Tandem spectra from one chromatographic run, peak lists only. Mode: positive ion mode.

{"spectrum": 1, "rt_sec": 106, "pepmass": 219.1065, "peaks": [[98.975,28],[100.974,6],[105.066,6],[114.941,6],[116.984,6],[131.058,19],[132.067,24],[134.952,11],[139.083,6],[145.074,14],[145.078,16],[157.071,9],[158.082,12],[167.071,6],[173.108,100],[174.113,15],[201.103,34],[202.109,8]]}

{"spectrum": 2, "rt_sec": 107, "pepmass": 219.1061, "peaks": [[97.068,8],[97.991,8],[98.972,52],[104.045,8],[112.091,10],[131.061,44],[132.067,54],[132.960,12],[145.075,14],[146.085,8],[146.109,10],[158.081,19],[173.108,100],[174.111,9],[175.979,8],[180.092,11],[201.103,38],[202.107,14]]}

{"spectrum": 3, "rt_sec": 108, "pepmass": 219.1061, "peaks": [[55.068,12],[91.068,11],[98.974,47],[109.061,11],[119.065,11],[131.059,19],[132.029,13],[132.068,58],[145.072,28],[145.989,12],[157.011,11],[158.084,26],[159.090,20],[173.107,100],[173.136,13],[174.108,27],[175.976,12],[201.103,62]]}

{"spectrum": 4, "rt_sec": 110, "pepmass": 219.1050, "peaks": [[57.983,15],[98.972,100],[98.996,15],[112.089,13],[116.985,14],[119.006,16],[119.063,15],[139.071,14],[147.091,15],[158.014,16],[158.994,18],[159.096,14],[173.016,14],[173.106,30],[176.027,17],[179.039,13],[201.099,23],[219.108,20]]}

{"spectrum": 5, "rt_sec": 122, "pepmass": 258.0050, "peaks": [[60.932,10],[98.973,100],[102.995,8],[111.995,13],[114.945,29],[132.959,30],[142.111,10],[142.952,32],[149.961,13],[150.966,23],[155.974,12],[158.018,9],[158.994,17],[173.960,34],[178.128,10],[198.997,13],[209.980,9],[222.990,10]]}

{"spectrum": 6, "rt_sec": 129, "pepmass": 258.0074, "peaks": [[98.974,100],[100.117,14],[114.947,17],[116.989,14],[131.951,11],[132.958,33],[141.119,12],[142.952,28],[149.981,12],[150.968,30],[154.965,12],[177.004,21],[182.973,11],[183.977,12],[192.973,12],[199.009,20],[201.038,11],[214.066,13]]}

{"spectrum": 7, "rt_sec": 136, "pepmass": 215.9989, "peaks": [[90.947,7],[98.974,36],[99.968,9],[107.044,7],[114.948,12],[116.928,7],[132.958,100],[133.961,13],[138.968,7],[142.130,10],[142.856,8],[142.954,31],[149.966,18],[150.968,13],[159.949,7],[173.962,13],[176.117,7],[196.101,8]]}

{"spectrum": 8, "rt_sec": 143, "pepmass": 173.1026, "peaks": [[104.048,21],[111.076,9],[118.051,8],[119.060,9],[125.154,9],[130.971,10],[131.060,51],[132.068,100],[132.967,10],[133.048,10],[133.073,36],[133.974,9],[145.006,10],[145.077,25],[156.066,9],[157.082,17],[158.087,19],[171.088,10]]}

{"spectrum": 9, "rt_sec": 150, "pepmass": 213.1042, "peaks": [[100.027,10],[105.064,11],[114.949,34],[115.950,11],[116.929,15],[119.083,10],[124.996,9],[131.951,17],[132.958,100],[138.016,12],[140.958,11],[142.953,69],[142.984,10],[149.958,19],[150.969,34],[156.118,9],[167.971,10],[183.037,10]]}

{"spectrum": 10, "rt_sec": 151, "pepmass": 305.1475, "peaks": [[54.913,100],[97.987,87],[103.903,79],[131.974,80],[132.958,84],[140.008,77],[158.987,85],[170.992,77],[171.042,84],[173.967,100],[179.982,85],[198.968,95],[203.101,77],[219.108,75],[221.073,80],[222.989,100],[228.106,82],[247.076,95]]}

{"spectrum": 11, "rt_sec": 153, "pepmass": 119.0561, "peaks": [[58.020,93],[63.949,75],[92.048,95],[93.054,100]]}

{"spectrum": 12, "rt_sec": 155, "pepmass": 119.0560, "peaks": [[92.051,90],[93.053,100],[110.924,93]]}

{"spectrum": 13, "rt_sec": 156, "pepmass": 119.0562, "peaks": [[92.047,10],[98.980,7],[119.060,100]]}

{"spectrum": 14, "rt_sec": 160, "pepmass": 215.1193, "peaks": [[72.889,9],[98.974,15],[112.950,8],[114.948,30],[116.928,11],[126.090,9],[132.958,100],[133.096,8],[134.958,9],[139.010,9],[140.961,8],[142.952,58],[149.960,12],[150.968,31],[152.964,8],[173.964,12],[183.010,8],[191.977,8]]}

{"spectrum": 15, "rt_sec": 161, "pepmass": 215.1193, "peaks": [[98.974,13],[109.066,9],[114.946,20],[116.925,10],[122.102,8],[131.949,14],[132.067,9],[132.958,100],[140.961,11],[142.955,53],[143.956,17],[148.991,11],[150.967,25],[152.971,10],[173.966,15],[183.096,8],[187.037,10],[198.099,9]]}

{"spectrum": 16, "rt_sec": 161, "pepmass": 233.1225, "peaks": [[98.977,19],[113.964,9],[131.058,18],[131.970,18],[132.069,49],[132.956,18],[133.075,9],[133.955,10],[142.951,23],[145.073,36],[150.951,9],[159.091,9],[187.123,100],[188.127,14],[194.037,10],[215.120,33],[216.129,14],[217.131,14]]}

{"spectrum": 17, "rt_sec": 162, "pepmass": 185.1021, "peaks": [[88.117,11],[102.996,10],[109.059,11],[111.043,10],[112.959,13],[123.080,12],[129.043,20],[130.040,11],[133.070,11],[137.099,12],[140.053,12],[143.059,15],[145.070,10],[157.074,14],[165.023,12],[168.996,11],[169.076,100],[170.086,67]]}

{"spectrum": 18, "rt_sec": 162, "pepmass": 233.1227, "peaks": [[114.948,20],[131.061,27],[132.068,84],[132.958,35],[133.072,15],[139.073,15],[142.954,22],[145.078,30],[149.960,16],[149.978,16],[150.966,19],[158.084,31],[159.086,25],[173.110,35],[187.124,96],[188.125,17],[215.119,100],[216.125,19]]}

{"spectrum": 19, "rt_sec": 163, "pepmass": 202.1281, "peaks": [[57.909,3],[98.972,4],[129.045,12],[130.044,4],[131.060,4],[140.961,4],[143.060,13],[144.068,9],[145.072,4],[157.075,12],[158.080,3],[169.077,57],[170.082,38],[171.088,5],[183.092,6],[185.108,100],[186.109,12]]}

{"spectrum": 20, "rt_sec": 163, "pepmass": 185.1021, "peaks": [[70.889,23],[97.989,22],[103.053,22],[104.992,21],[115.005,21],[118.961,24],[121.007,21],[129.043,28],[130.050,38],[143.064,26],[144.066,64],[145.007,33],[154.985,22],[157.078,29],[158.088,22],[169.075,86],[170.084,100],[170.115,22]]}

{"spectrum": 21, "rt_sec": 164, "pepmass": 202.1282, "peaks": [[98.972,33],[103.952,12],[108.991,9],[121.091,10],[129.044,10],[132.068,14],[143.060,26],[144.066,12],[157.039,10],[157.076,53],[158.086,15],[169.076,77],[170.081,100],[170.111,14],[171.082,22],[172.098,10],[185.108,92],[186.114,13]]}

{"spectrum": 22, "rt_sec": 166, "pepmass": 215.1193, "peaks": [[46.000,10],[97.068,8],[98.975,20],[114.947,27],[131.951,12],[132.957,89],[133.962,16],[135.078,8],[139.073,14],[142.820,8],[142.953,100],[145.099,9],[149.959,25],[150.970,27],[158.020,8],[167.974,16],[191.966,8],[193.038,8]]}

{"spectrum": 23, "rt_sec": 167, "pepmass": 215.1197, "peaks": [[98.975,16],[102.991,9],[114.948,13],[116.921,15],[119.058,10],[123.082,17],[130.964,21],[131.954,31],[132.958,100],[133.969,10],[139.072,33],[142.953,46],[144.085,9],[144.955,10],[150.967,35],[152.986,9],[159.094,9],[173.960,20]]}

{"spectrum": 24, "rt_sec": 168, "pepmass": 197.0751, "peaks": [[94.043,6],[97.063,6],[98.974,35],[105.064,6],[108.020,10],[116.027,6],[116.966,7],[123.045,12],[132.958,12],[136.015,10],[137.057,7],[137.098,6],[139.072,8],[149.063,15],[151.041,100],[152.045,10],[172.957,6],[179.070,9]]}

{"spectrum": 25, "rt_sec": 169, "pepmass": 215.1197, "peaks": [[98.976,23],[114.947,42],[116.923,21],[119.015,12],[131.953,21],[131.978,13],[132.956,100],[133.957,18],[140.077,13],[142.951,54],[149.960,15],[150.971,23],[155.975,20],[158.013,12],[173.957,17],[173.980,14],[174.984,13],[191.972,19]]}

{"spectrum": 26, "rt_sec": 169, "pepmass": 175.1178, "peaks": [[119.060,6],[131.060,26],[132.068,100],[133.071,10],[145.076,15],[146.082,3]]}

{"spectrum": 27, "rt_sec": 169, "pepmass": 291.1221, "peaks": [[111.116,37],[115.007,12],[132.964,13],[145.076,33],[146.083,7],[151.031,7],[164.000,6],[167.922,8],[170.086,7],[173.959,8],[173.986,10],[203.118,100],[204.123,30],[209.937,8],[211.036,8],[213.100,8],[231.112,14],[249.121,7]]}

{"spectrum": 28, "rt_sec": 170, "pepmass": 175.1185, "peaks": [[119.059,8],[131.060,25],[132.068,100],[133.071,9],[145.076,13],[146.082,3]]}

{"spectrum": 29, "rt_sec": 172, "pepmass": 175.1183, "peaks": [[98.974,3],[119.061,5],[131.061,22],[132.068,100],[133.071,11],[145.076,12]]}

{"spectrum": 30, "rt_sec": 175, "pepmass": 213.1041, "peaks": [[90.944,12],[98.015,15],[98.975,17],[102.912,13],[114.945,40],[117.058,11],[130.960,12],[131.950,24],[132.959,100],[139.076,12],[142.954,30],[144.068,27],[149.960,30],[150.970,57],[155.974,15],[173.961,16],[183.085,12],[199.124,19]]}

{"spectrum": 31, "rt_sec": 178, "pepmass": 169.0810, "peaks": [[53.070,11],[93.064,12],[99.083,10],[107.048,11],[107.083,10],[109.063,100],[110.071,10],[111.042,27],[112.952,10],[114.980,10],[123.081,59],[124.048,10],[124.081,19],[125.096,11],[126.967,10],[130.064,9],[138.069,13],[160.089,11]]}

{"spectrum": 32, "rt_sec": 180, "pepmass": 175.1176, "peaks": [[96.992,15],[98.976,48],[105.058,11],[110.050,11],[114.952,10],[115.997,10],[118.051,10],[119.061,16],[126.964,10],[130.051,10],[131.060,43],[132.069,100],[133.073,19],[140.049,10],[143.072,10],[145.081,10],[151.003,10],[156.942,12]]}

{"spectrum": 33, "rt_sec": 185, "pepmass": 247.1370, "peaks": [[84.100,8],[131.060,32],[131.999,8],[132.067,51],[133.072,11],[145.004,11],[145.075,28],[146.084,23],[149.098,11],[158.085,13],[163.017,12],[173.107,8],[176.951,8],[177.089,8],[201.139,60],[205.931,8],[229.135,100],[230.135,11]]}

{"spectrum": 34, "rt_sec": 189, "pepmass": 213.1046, "peaks": [[76.911,12],[100.942,12],[112.954,19],[114.946,58],[130.960,20],[131.947,23],[131.967,13],[132.873,13],[132.957,100],[140.962,13],[140.980,13],[142.953,85],[155.974,26],[173.964,13],[174.967,19],[184.093,13],[211.101,13],[213.103,14]]}

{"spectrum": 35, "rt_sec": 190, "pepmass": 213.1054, "peaks": [[45.948,12],[113.961,10],[114.947,23],[116.929,12],[119.080,11],[125.096,11],[132.959,100],[133.027,13],[140.959,18],[142.952,37],[149.967,15],[150.970,14],[153.851,12],[155.007,10],[159.021,10],[182.078,14],[191.962,14],[194.077,11]]}

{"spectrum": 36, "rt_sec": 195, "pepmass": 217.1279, "peaks": [[80.872,14],[98.975,27],[104.051,16],[114.949,23],[116.926,14],[119.060,100],[120.059,15],[131.061,30],[131.951,15],[132.958,65],[134.015,14],[135.014,12],[135.102,13],[138.975,14],[142.954,19],[150.968,28],[158.081,12],[204.029,13]]}

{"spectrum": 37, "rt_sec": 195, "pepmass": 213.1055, "peaks": [[95.047,12],[107.085,15],[114.948,28],[118.034,15],[131.082,13],[131.951,18],[132.957,100],[135.081,12],[137.058,27],[142.956,23],[145.039,12],[147.005,12],[147.823,13],[149.954,12],[150.967,44],[157.086,12],[168.077,14],[173.963,22]]}

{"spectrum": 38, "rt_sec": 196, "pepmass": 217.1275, "peaks": [[75.025,22],[98.973,87],[114.942,57],[119.058,100],[119.089,21],[131.060,35],[131.949,27],[132.958,58],[132.979,38],[140.004,24],[142.952,95],[143.961,25],[150.970,25],[155.982,24],[156.066,22],[158.082,23],[174.973,24],[203.150,24]]}

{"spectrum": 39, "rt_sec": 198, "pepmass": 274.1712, "peaks": [[46.043,23],[130.959,22],[132.959,100],[142.953,34],[158.015,32],[158.095,34],[168.991,24],[172.111,35],[173.119,29],[173.965,31],[176.106,23],[200.137,24],[213.116,24],[213.137,23],[214.170,27],[245.765,26],[258.153,38],[260.154,32]]}

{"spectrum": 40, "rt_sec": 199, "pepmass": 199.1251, "peaks": [[50.911,12],[87.936,13],[98.973,100],[99.977,12],[102.032,10],[116.967,20],[119.054,11],[123.079,11],[124.077,11],[124.989,12],[126.965,29],[128.962,21],[129.070,12],[138.947,11],[159.973,14],[162.805,12],[165.089,13],[197.130,12]]}

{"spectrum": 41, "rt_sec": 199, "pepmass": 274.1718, "peaks": [[98.973,16],[123.082,15],[125.089,15],[129.034,16],[131.978,20],[132.958,65],[142.955,26],[160.116,15],[172.115,100],[173.118,15],[173.961,24],[174.114,16],[191.973,21],[210.176,17],[225.036,15],[259.159,22],[260.158,20],[263.737,15]]}

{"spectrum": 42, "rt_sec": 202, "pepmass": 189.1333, "peaks": [[91.049,11],[103.931,10],[112.863,11],[114.949,19],[122.016,9],[129.011,11],[129.889,10],[129.953,11],[131.061,18],[132.067,100],[138.102,11],[139.844,10],[145.074,27],[150.097,11],[158.110,12],[163.071,13],[167.021,12],[168.931,11]]}

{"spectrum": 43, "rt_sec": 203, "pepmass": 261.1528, "peaks": [[98.973,22],[131.059,12],[132.068,42],[133.071,10],[137.105,3],[145.076,21],[146.085,8],[157.073,3],[159.092,3],[173.110,4],[215.154,50],[216.158,11],[242.908,4],[243.149,100],[244.151,22],[245.157,4]]}

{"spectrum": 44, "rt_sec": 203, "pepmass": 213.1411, "peaks": [[56.071,9],[90.943,9],[114.946,36],[116.990,10],[130.966,9],[131.948,29],[132.015,9],[132.070,9],[132.958,100],[133.964,10],[135.080,9],[136.081,10],[140.961,10],[142.952,36],[149.961,13],[150.968,29],[173.113,9],[173.956,9]]}

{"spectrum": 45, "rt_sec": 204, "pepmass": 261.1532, "peaks": [[98.974,27],[100.968,7],[131.057,21],[132.068,75],[133.071,8],[145.075,18],[146.081,11],[158.084,17],[158.998,10],[160.132,7],[172.102,10],[177.012,7],[198.999,10],[215.156,70],[216.162,16],[217.067,8],[243.150,100],[244.158,31]]}

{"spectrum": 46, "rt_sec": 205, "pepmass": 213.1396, "peaks": [[108.096,13],[110.090,12],[112.955,11],[119.067,10],[127.936,12],[131.951,25],[132.958,100],[139.070,18],[140.011,11],[142.954,47],[149.960,25],[150.036,11],[150.966,18],[156.957,10],[167.984,11],[173.956,13],[174.957,15],[211.091,16]]}

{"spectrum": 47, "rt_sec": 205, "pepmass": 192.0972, "peaks": [[106.064,29],[107.071,45],[108.080,56],[109.083,5],[117.063,4],[120.077,4],[130.067,4],[131.071,4],[132.078,9],[134.060,69],[135.063,7],[148.073,5],[149.084,66],[150.091,100],[151.095,13],[174.092,17],[175.101,5],[181.071,4]]}

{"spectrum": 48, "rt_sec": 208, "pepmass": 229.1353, "peaks": [[78.062,55],[94.130,55],[123.080,66],[131.064,90],[146.086,53],[149.105,55],[149.968,53],[169.076,100],[169.097,55],[183.091,53],[185.082,53],[187.088,54],[189.989,57],[190.014,55],[192.078,56],[192.169,56],[212.014,64],[213.149,65]]}

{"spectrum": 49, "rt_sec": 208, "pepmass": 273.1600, "peaks": [[112.014,34],[113.962,38],[122.047,39],[131.952,53],[131.972,33],[132.961,100],[142.952,53],[149.961,40],[150.968,44],[158.935,42],[170.925,34],[172.986,44],[176.018,38],[195.103,39],[210.990,34],[245.921,35],[259.151,34],[271.152,35]]}

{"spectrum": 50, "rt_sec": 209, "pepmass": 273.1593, "peaks": [[98.974,37],[112.950,33],[119.050,30],[132.957,86],[135.995,30],[141.961,35],[149.970,55],[156.084,33],[156.195,30],[172.112,50],[173.117,53],[173.961,100],[191.968,49],[193.091,31],[202.091,31],[214.095,39],[221.150,31],[271.164,42]]}

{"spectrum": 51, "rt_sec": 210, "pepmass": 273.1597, "peaks": [[113.961,37],[130.966,38],[131.087,40],[131.948,59],[132.960,71],[146.083,39],[150.112,38],[151.135,51],[158.939,46],[171.062,39],[172.113,100],[173.959,38],[174.973,44],[228.076,46],[243.156,38],[253.092,56],[257.166,42],[271.155,57]]}

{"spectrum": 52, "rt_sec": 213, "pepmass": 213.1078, "peaks": [[93.066,12],[104.992,14],[109.107,11],[114.947,46],[118.034,11],[123.095,10],[130.961,10],[131.949,15],[132.958,100],[134.098,12],[142.004,11],[142.955,63],[143.961,12],[150.969,44],[173.959,17],[194.081,11],[195.105,11],[211.096,10]]}

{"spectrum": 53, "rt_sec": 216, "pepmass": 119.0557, "peaks": [[92.050,100],[93.064,64]]}

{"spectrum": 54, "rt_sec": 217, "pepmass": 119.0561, "peaks": [[92.045,100],[93.053,93],[102.030,60],[102.878,37]]}

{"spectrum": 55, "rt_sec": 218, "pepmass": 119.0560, "peaks": [[78.097,19],[92.048,18],[102.032,14],[119.060,100]]}

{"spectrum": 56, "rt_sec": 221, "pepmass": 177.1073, "peaks": [[86.003,7],[94.059,7],[98.975,13],[100.994,11],[101.034,10],[103.037,100],[119.002,8],[130.961,8],[130.998,9],[131.061,17],[131.105,8],[132.067,23],[133.073,9],[143.058,8],[145.077,18],[157.071,9],[165.043,8],[175.126,15]]}

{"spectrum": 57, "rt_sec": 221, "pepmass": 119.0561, "peaks": [[66.898,8],[90.027,7],[92.047,12],[119.060,100]]}

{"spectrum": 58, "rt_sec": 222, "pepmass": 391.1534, "peaks": [[113.026,36],[115.006,23],[129.024,16],[131.036,49],[147.031,15],[149.047,20],[161.044,13],[167.063,13],[171.068,80],[172.074,18],[189.080,100],[207.090,38],[215.060,64],[216.065,11],[221.079,23],[233.071,57],[251.079,15],[272.095,11]]}

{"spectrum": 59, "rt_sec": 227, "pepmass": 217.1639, "peaks": [[98.974,29],[114.945,18],[115.931,7],[123.087,7],[131.952,7],[132.070,10],[132.959,53],[140.057,7],[142.954,20],[145.076,100],[146.078,11],[149.964,8],[150.967,13],[151.052,7],[156.068,11],[160.103,11],[168.983,7],[171.090,17]]}

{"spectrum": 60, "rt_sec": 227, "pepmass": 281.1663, "peaks": [[81.943,39],[98.969,34],[101.021,35],[126.003,34],[136.938,32],[137.087,33],[137.976,32],[155.096,35],[162.101,36],[168.926,36],[180.065,34],[189.051,33],[216.909,34],[223.094,37],[235.182,33],[237.067,34],[251.128,100],[266.147,91]]}

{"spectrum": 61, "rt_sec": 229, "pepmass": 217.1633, "peaks": [[98.973,25],[105.066,10],[114.947,17],[115.964,12],[116.982,18],[131.950,11],[132.958,100],[133.962,16],[134.956,10],[142.953,48],[143.951,18],[145.075,53],[146.074,18],[149.961,16],[150.967,32],[171.090,14],[176.019,12],[217.166,25]]}

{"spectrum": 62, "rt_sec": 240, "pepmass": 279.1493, "peaks": [[98.973,79],[105.031,47],[107.085,50],[111.010,54],[133.953,51],[138.048,56],[158.015,100],[160.091,66],[161.964,48],[162.065,55],[179.109,46],[196.098,79],[203.053,53],[207.060,47],[214.071,51],[219.052,47],[247.091,57],[271.075,52]]}

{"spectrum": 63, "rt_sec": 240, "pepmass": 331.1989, "peaks": [[46.960,64],[98.970,55],[105.030,100],[132.952,61],[137.059,56],[144.044,61],[145.068,60],[149.063,60],[151.083,61],[157.009,60],[167.111,57],[180.008,59],[203.059,99],[213.091,60],[229.077,59],[234.996,57],[251.020,64],[267.005,90]]}

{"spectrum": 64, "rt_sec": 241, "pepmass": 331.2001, "peaks": [[134.972,56],[138.963,61],[145.101,56],[151.989,56],[152.018,68],[161.057,61],[171.099,58],[200.117,69],[211.068,59],[219.102,65],[229.041,58],[229.071,80],[241.111,62],[247.087,100],[260.042,60],[269.192,58],[287.052,68],[299.141,60]]}

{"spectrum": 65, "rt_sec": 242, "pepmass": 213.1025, "peaks": [[90.945,18],[102.016,17],[105.078,13],[111.987,13],[114.948,26],[119.050,14],[130.963,23],[131.084,13],[131.949,23],[132.958,100],[137.101,15],[140.955,21],[142.954,74],[149.963,16],[153.954,14],[159.089,16],[173.962,15],[211.098,23]]}

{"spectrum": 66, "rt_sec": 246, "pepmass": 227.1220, "peaks": [[92.065,10],[95.085,10],[97.059,8],[105.067,24],[106.077,25],[107.086,16],[111.086,10],[121.064,11],[121.099,44],[122.103,9],[123.080,100],[130.075,13],[137.096,12],[145.104,18],[149.096,30],[169.011,11],[183.094,14],[191.109,10]]}

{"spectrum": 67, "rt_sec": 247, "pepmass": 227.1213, "peaks": [[105.067,20],[107.084,24],[109.067,15],[117.070,11],[121.061,8],[121.101,36],[123.080,100],[124.082,8],[131.085,12],[135.081,13],[145.100,17],[149.096,22],[163.110,13],[169.088,8],[173.096,9],[176.082,14],[185.925,8],[191.110,9]]}

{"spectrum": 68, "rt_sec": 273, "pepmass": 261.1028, "peaks": [[98.974,100],[99.978,18],[100.932,14],[111.029,12],[116.987,13],[119.061,12],[119.083,12],[128.960,12],[134.026,15],[136.113,11],[139.010,13],[139.109,12],[158.998,22],[170.057,14],[171.088,16],[177.004,13],[201.069,13],[221.043,12]]}

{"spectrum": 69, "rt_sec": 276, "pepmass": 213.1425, "peaks": [[80.946,11],[109.033,12],[113.077,11],[114.947,40],[130.964,17],[131.951,25],[132.958,100],[135.072,10],[137.025,10],[137.096,28],[142.953,63],[143.037,11],[143.956,17],[150.969,29],[152.055,11],[156.884,11],[173.964,11],[191.972,27]]}

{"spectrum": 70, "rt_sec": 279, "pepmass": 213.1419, "peaks": [[98.889,11],[109.101,19],[114.945,37],[121.101,15],[123.115,15],[130.959,12],[131.948,16],[132.958,100],[142.954,75],[149.959,14],[150.967,24],[155.973,14],[173.962,24],[191.971,14],[195.073,13],[210.093,12],[211.101,14],[211.126,12]]}

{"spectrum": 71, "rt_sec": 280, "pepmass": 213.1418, "peaks": [[93.070,10],[114.946,31],[115.953,10],[116.926,13],[121.103,9],[131.949,16],[132.958,100],[140.959,16],[142.954,83],[149.056,10],[149.961,14],[150.966,38],[151.972,10],[158.937,9],[167.979,10],[169.928,12],[183.085,10],[208.950,10]]}

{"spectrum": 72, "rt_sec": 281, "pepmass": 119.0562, "peaks": [[92.049,8],[93.057,9],[107.073,10],[119.059,100]]}

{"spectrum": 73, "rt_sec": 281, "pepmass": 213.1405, "peaks": [[90.945,17],[100.939,10],[106.079,9],[114.948,31],[116.928,16],[121.017,10],[129.960,9],[130.963,20],[131.949,17],[132.958,100],[137.098,15],[140.957,13],[142.953,64],[143.946,12],[148.981,9],[150.969,30],[173.962,15],[191.971,10]]}

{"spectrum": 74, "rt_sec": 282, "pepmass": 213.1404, "peaks": [[90.953,13],[99.894,10],[105.004,11],[114.946,61],[115.945,12],[121.104,14],[131.064,10],[131.950,9],[132.958,100],[133.962,12],[142.955,61],[147.997,10],[148.975,9],[149.959,15],[150.968,36],[155.944,10],[158.938,10],[185.068,10]]}

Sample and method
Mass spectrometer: impact
Method: injection 10 uL
Extract: aerosol headspace collection
Material: sea spray aerosol
Dataset: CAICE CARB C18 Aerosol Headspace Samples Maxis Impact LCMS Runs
